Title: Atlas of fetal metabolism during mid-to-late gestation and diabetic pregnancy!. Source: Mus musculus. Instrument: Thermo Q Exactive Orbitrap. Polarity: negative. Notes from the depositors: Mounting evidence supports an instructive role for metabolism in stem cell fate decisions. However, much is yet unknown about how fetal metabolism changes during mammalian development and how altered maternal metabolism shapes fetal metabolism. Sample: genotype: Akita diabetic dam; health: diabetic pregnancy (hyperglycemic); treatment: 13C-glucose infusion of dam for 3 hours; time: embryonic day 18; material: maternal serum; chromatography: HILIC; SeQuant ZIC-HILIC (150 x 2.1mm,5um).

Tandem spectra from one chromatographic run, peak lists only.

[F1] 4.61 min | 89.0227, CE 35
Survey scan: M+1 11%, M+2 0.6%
71.0123 <2%>  87.0071 <3%>  89.0228 <100%>

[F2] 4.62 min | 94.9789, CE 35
76.9684 <100%>  79.9558 <2%>  94.9789 <51%>

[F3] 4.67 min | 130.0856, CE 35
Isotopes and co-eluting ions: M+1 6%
130.0423 <2%>  130.0521 <1%>  130.0856 <100%>  130.1229 <2%>

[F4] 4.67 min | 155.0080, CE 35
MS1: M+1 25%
59.0123 <2%>  98.0231 <13%>  110.9858 <2%>  111.0184 <100%>  111.0478 <1%>  112.0218 <13%>

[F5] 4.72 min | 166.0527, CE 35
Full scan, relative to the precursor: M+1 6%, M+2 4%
61.9868 <23%>  68.9942 <10%>  79.9555 <10%>  81.9516 <100%>  82.9591 <11%>  94.9792 <10%>  97.0787 <8%>  127.0502 <14%>  153.0055 <22%>

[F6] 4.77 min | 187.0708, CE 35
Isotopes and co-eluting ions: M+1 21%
58.0283 <33%>  71.0124 <2%>  83.0599 <2%>  84.0439 <2%>  101.0704 <10%>  107.0597 <1%>  109.0391 <2%>  115.0191 <31%>  125.0322 <2%>  125.0703 <100%>  125.0940 <1%>  125.1049 <2%>  126.0734 <4%>  127.0098 <1%>  127.0495 <81%>  127.0853 <1%>  128.0336 <14%>  128.0531 <3%>  143.0808 <7%>  145.0117 <1%>  145.0601 <81%>  145.1037 <1%>  146.0637 <3%>  148.0418 <1%>  169.0602 <18%>  187.0702 <29%>

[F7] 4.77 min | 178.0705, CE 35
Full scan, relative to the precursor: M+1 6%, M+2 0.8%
59.9837 <2%>  60.9916 <100%>  61.9868 <4%>  116.0700 <6%>  160.0598 <1%>

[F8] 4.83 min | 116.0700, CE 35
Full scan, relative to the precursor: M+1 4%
59.0122 <3%>  59.9837 <41%>  60.9916 <11%>  71.0122 <1%>  72.0439 <13%>  72.9681 <5%>  73.0280 <5%>  74.0231 <100%>  75.0264 <1%>  86.0230 <7%>  98.0232 <3%>  116.0701 <19%>

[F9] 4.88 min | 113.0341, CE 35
67.0379 <7%>  68.9942 <100%>  85.0280 <17%>  113.0337 <10%>

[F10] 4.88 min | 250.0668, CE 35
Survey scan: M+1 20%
58.0283 <2%>  61.9868 <100%>  92.0488 <1%>  125.0703 <11%>  127.0496 <11%>  128.0333 <2%>  143.0806 <3%>  145.0602 <13%>  166.0527 <10%>  169.0603 <8%>  187.0708 <27%>

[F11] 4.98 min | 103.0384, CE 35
57.0331 <8%>  59.0123 <47%>  59.0236 <100%>  60.0076 <8%>  60.0270 <1%>  73.0279 <39%>  103.0384 <22%>

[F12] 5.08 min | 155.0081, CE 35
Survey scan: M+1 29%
98.0227 <1%>  109.0391 <2%>  110.9881 <2%>  111.0184 <100%>  111.0524 <1%>  112.0218 <11%>  137.0342 <1%>

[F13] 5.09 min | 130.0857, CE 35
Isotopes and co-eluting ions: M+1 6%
112.0385 <1%>  130.0856 <100%>

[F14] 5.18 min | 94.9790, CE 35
76.9684 <100%>  94.9789 <52%>

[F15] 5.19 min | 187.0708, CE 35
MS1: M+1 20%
58.0283 <34%>  74.0232 <2%>  81.0693 <14%>  83.0488 <2%>  83.0597 <3%>  84.0440 <2%>  85.0277 <1%>  95.0714 <1%>  99.0798 <13%>  101.0703 <9%>  102.0542 <2%>  106.0598 <1%>  109.0390 <2%>  115.0193 <2%>  125.0703 <100%>  125.0953 <3%>  126.0741 <3%>  127.0496 <84%>  127.0858 <2%>  128.0336 <14%>  128.0531 <3%>  143.0697 <13%>  143.0811 <8%>  145.0602 <78%>  146.0636 <4%>  169.0599 <15%>  170.0451 <1%>  187.0710 <29%>

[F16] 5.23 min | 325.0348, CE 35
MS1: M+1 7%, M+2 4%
79.9556 <3%>  94.9791 <2%>  124.9498 <1%>  124.9897 <100%>  125.0244 <2%>  199.0360 <1%>

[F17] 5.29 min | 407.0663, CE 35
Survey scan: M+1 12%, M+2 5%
62.9626 <54%>  78.9576 <2%>  80.9731 <18%>  135.0279 <4%>  151.0148 <4%>  161.0612 <1%>  181.0257 <3%>  199.0361 <70%>  200.0388 <2%>  203.0811 <3%>  207.0214 <6%>  225.0334 <4%>  270.9939 <10%>  279.1247 <3%>  289.0049 <1%>  325.0854 <20%>  342.1002 <2%>  343.0958 <100%>  343.1823 <1%>  389.0569 <20%>  407.0630 <1%>

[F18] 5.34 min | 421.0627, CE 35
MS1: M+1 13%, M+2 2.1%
62.9625 <15%>  80.9729 <3%>  198.9657 <1%>  199.0059 <2%>  199.0361 <100%>  199.0755 <1%>  199.1169 <1%>

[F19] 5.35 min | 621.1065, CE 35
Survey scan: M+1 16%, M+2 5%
62.9625 <5%>  80.9728 <1%>  198.9562 <1%>  198.9975 <1%>  199.0361 <100%>  199.0661 <1%>  199.1052 <1%>  421.0626 <3%>

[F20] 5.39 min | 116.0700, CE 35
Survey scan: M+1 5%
59.9836 <2%>  60.9916 <3%>  72.9681 <1%>  73.0278 <1%>  74.0232 <2%>  116.0700 <100%>

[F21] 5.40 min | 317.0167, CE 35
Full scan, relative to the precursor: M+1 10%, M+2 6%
57.0331 <4%>  62.9625 <2%>  67.0172 <1%>  71.0123 <1%>  79.9555 <3%>  85.0278 <8%>  94.9792 <2%>  124.9897 <100%>  125.0263 <2%>  129.0176 <54%>  191.0181 <6%>  199.0362 <2%>

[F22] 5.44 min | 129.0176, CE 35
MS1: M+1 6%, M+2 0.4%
55.0174 <4%>  57.0331 <42%>  58.0362 <3%>  58.9923 <25%>  67.0174 <100%>  68.0207 <2%>  68.9942 <25%>  71.0122 <4%>  74.0084 <2%>  83.0121 <4%>  85.0278 <16%>  117.1234 <2%>  123.9877 <2%>  129.0175 <10%>

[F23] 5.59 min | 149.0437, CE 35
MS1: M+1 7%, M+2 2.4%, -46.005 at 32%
51.0027 <49%>  62.9628 <63%>  71.0125 <100%>  89.0228 <90%>  108.0187 <83%>  136.0154 <75%>

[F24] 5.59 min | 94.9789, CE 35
76.9684 <100%>  94.9789 <46%>

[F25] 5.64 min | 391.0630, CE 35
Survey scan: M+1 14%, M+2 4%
57.0331 <7%>  62.9625 <5%>  67.0173 <2%>  71.0122 <4%>  80.9730 <1%>  83.0121 <1%>  85.0279 <12%>  99.0070 <2%>  101.0227 <3%>  111.0069 <2%>  128.9767 <2%>  129.0176 <100%>  129.0382 <1%>  129.0531 <1%>  147.0283 <2%>  191.0181 <15%>  199.0361 <30%>

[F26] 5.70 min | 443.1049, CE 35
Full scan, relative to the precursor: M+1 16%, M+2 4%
62.9626 <17%>  80.9730 <3%>  199.0048 <1%>  199.0361 <100%>  199.1065 <1%>  221.0182 <1%>

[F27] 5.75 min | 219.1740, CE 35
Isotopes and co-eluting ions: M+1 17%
219.1287 <1%>  219.1741 <100%>  219.2095 <1%>  219.2572 <1%>

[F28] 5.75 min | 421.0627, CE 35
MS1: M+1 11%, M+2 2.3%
62.9625 <16%>  80.9729 <3%>  166.0528 <2%>  198.9685 <1%>  199.0361 <100%>  199.0742 <1%>  199.1140 <1%>  200.0402 <2%>

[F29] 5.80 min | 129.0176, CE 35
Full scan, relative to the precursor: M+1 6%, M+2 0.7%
59.0124 <3%>  59.0236 <1%>  67.0174 <1%>  70.0282 <6%>  72.0075 <2%>  85.0644 <1%>  87.0435 <3%>  88.0161 <2%>  88.0387 <100%>  88.0593 <1%>  89.0420 <2%>  102.0180 <6%>

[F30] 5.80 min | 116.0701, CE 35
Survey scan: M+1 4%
60.9915 <1%>  68.0961 <1%>  86.0648 <1%>  116.0700 <100%>
